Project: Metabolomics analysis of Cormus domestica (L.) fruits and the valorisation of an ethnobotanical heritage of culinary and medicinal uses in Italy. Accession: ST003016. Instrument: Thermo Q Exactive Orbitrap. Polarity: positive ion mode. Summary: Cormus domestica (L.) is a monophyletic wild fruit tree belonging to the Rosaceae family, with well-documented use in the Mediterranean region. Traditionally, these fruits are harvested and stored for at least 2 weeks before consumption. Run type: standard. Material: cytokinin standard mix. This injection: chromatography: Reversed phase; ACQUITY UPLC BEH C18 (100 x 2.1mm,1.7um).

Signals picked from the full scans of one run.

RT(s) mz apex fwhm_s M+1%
720 337.1644 1.2e6 3 -
720 334.2087 1.1e6 2 -
720 939.6888 1.1e6 3 52
720 647.4003 9.0e5 2 38
720 663.3780 8.7e5 2 -
720 165.0181 8.1e5 2 -
720 329.7029 7.0e5 2 -
720 699.3385 6.5e5 2 -
720 142.3439 6.1e5 2 -
720 566.3713 5.7e5 2 -
720 345.7161 5.2e5 2 -
720 634.5038 5.0e5 2 -
720 615.3732 4.3e5 1 -
720 749.4445 4.0e5 2 -
721 305.1384 2.2e6 2 17
721 225.0392 1.5e6 2 -
721 193.0130 1.4e6 3 -
721 341.2160 1.3e6 3 34
721 655.3178 1.1e6 2 33
721 162.9915 1.1e6 5 -
721 773.3431 8.3e5 2 -
721 207.0286 7.7e5 3 -
721 435.2739 5.8e5 2 -
721 847.5323 5.3e5 2 -
721 767.3257 5.1e5 1 -
721 659.3136 4.8e5 2 -
721 841.3305 4.7e5 2 -
721 494.5654 4.4e5 46 -
721 167.9879 3.4e5 6 -
721 313.9565 3.7e5 4 -
721 255.1490 3.1e5 5 -
721 393.2094 2.8e5 3 -
722 1043.7884 2.1e6 2 74
722 475.4142 1.2e6 2 -
722 141.9582 7.9e5 3 -
722 149.0181 6.3e5 3 -
722 338.1667 4.2e5 13 -
722 419.3512 4.0e5 1 -
722 708.5113 1.4e6 2 50
722 520.4721 1.1e6 2 -
722 565.3837 8.0e5 2 -
722 107.0490 7.7e5 2 -
722 504.4410 7.3e5 2 -
722 701.4092 7.1e5 2 -
722 559.3663 5.9e5 2 -
722 736.5424 1.7e6 2 43
722 162.0300 3.3e5 7 -
722 141.9583 8.7e5 2 -
722 381.2609 4.3e5 59 -
722 212.9352 2.8e5 4 -
723 510.8339 4.2e5 2 -
723 128.9887 3.1e5 5 -
723 517.3705 2.9e5 4 -
723 297.0492 3.4e5 3 -
724 929.8240 5.7e5 2 -
724 281.1358 3.4e5 6 -
724 269.1721 3.4e5 2 -
724 157.0017 3.1e5 9 -
724 287.1325 3.0e5 7 -
724 476.9062 2.9e5 3 -
724 267.0385 3.3e5 3 -
724 310.8671 3.0e5 3 -
724 99.0439 3.0e5 2 -
725 203.0425 3.7e5 38 -
725 362.2406 3.6e5 7 -
725 167.0676 3.5e5 9 -
725 243.2873 3.3e5 8 -
725 159.9670 3.0e5 3 -
725 249.1093 2.7e5 4 -
725 83.0102 3.1e5 6 -
725 440.8686 2.9e5 4 -
725 128.0699 2.9e5 3 -
725 125.0959 2.7e5 6 -
725 97.0283 3.3e5 21 -
725 121.0526 3.1e5 2 -
726 288.9895 4.6e5 30 -
726 315.1777 3.2e5 4 -
726 155.0316 3.1e5 4 -
726 203.0623 2.8e5 4 -
726 141.9583 1.1e6 3 -
726 133.0396 4.3e5 12 -
726 74.0680 3.7e5 19 -
726 141.0909 3.1e5 4 -
726 523.6000 2.7e5 4 -
726 104.0704 3.5e5 7 -
726 172.0942 3.3e5 7 -
726 297.2401 3.0e5 6 -
727 245.1146 8.5e5 127 -
727 477.4271 6.9e5 2 -
727 337.1983 3.3e5 9 -
727 125.1072 3.2e5 6 -
727 116.9718 3.0e5 8 -
727 518.8471 3.0e5 7 -
727 431.9166 2.8e5 4 -
727 575.4117 3.5e5 3 -
727 352.8973 3.1e5 5 -
727 659.5213 7.7e5 3 44
727 313.9565 3.6e5 5 -
727 100.0756 2.8e5 3 -
728 183.0262 3.9e5 20 -
728 203.0599 3.8e5 13 -
728 297.0491 3.3e5 3 -
728 159.9670 2.9e5 2 -
728 123.0551 2.9e5 3 -
728 218.9196 3.3e5 16 -
728 285.1307 3.0e5 5 -
728 227.0886 2.9e5 6 -
728 116.9901 6.2e5 21 -
728 262.9923 3.3e5 6 -
728 501.3755 3.1e5 3 -
729 141.9584 8.6e5 4 -
729 149.0182 8.0e5 10 -
729 174.9827 3.4e5 9 -
729 152.0082 3.2e5 5 -
729 143.0314 2.9e5 6 -
729 132.1017 3.0e5 1 -
729 136.0732 6.4e5 64 -
729 203.0425 3.3e5 4 -
730 331.2166 4.5e5 56 -
730 298.1997 3.5e5 28 -
730 389.3968 2.7e5 2 -
730 267.0387 3.3e5 2 -
730 393.2093 3.0e5 6 -
730 758.2214 1.2e6 2 70
730 183.0626 8.0e5 124 -
730 763.1766 4.4e5 2 -
730 311.1827 3.5e5 11 -
730 249.1095 3.2e5 3 -
730 90.0912 2.9e5 7 -
731 282.0474 3.0e5 2 -
731 307.9771 2.9e5 2 -
731 367.2451 3.9e5 5 -
731 299.1465 3.6e5 8 -
731 97.0283 3.0e5 4 -
731 269.1721 3.2e5 6 -
732 141.9584 8.6e5 5 -
732 571.4330 5.0e5 2 -
732 313.9566 3.8e5 5 -
732 179.1037 3.0e5 3 -
732 149.0229 1.6e6 2 -
732 138.9892 3.8e5 9 -
732 297.2401 3.3e5 2 -
732 360.3232 3.2e5 9 -
732 289.1771 3.1e5 4 -
732 378.8543 2.8e5 4 -
732 267.0324 6.4e5 109 -
732 337.2709 3.6e5 15 -
732 73.0133 2.9e5 4 -
733 569.4534 1.1e6 3 49
733 333.0485 3.9e5 16 -
733 89.9608 3.5e5 28 -
733 287.1324 3.1e5 3 -
733 167.9879 2.9e5 4 -
733 237.0738 2.9e5 4 -
733 430.2435 2.9e5 7 -
733 217.0681 8.8e5 64 -
733 172.0942 4.3e5 3 -
733 217.1432 3.3e5 4 -
734 157.0018 3.3e5 3 -
734 297.1672 4.5e5 85 -
734 97.0283 3.9e5 9 -
734 297.0492 3.9e5 16 -
734 413.3014 3.6e5 10 -
734 117.1466 3.3e5 12 -
734 83.0102 3.2e5 3 -
734 82.9447 2.9e5 4 -
734 501.3757 2.8e5 2 -
734 261.1307 1.3e6 128 -
734 229.1407 8.1e5 128 -
734 199.0937 7.8e5 71 -
734 195.0175 3.6e5 13 -
734 128.9887 3.3e5 10 -
734 262.9924 3.0e5 4 -
734 209.0004 2.8e5 3 -
735 206.0714 6.3e5 122 -
735 153.0520 4.2e5 18 -
735 155.0315 4.1e5 11 -
735 212.9351 3.6e5 7 -
735 365.1055 3.2e5 7 -
735 255.1490 3.0e5 12 -
735 215.0887 2.9e5 4 -
735 215.0522 3.6e5 9 -
735 203.0626 2.8e5 2 -
736 281.1358 4.3e5 15 -
736 203.0425 3.7e5 15 -
736 363.9294 3.5e5 4 -
736 135.9925 2.9e5 3 -
736 164.9466 2.8e5 3 -
736 175.0576 3.4e5 6 -
736 125.1072 3.3e5 10 -
736 227.0886 2.8e5 2 -
736 341.1568 8.6e5 129 -
736 283.2822 4.5e5 15 -
736 351.2502 4.5e5 54 -
736 315.1777 4.1e5 22 -
736 243.2873 3.1e5 2 -
736 249.1094 3.0e5 2 -
737 141.9583 8.0e5 3 -
737 123.0501 3.0e5 2 -
737 141.0909 3.1e5 3 -
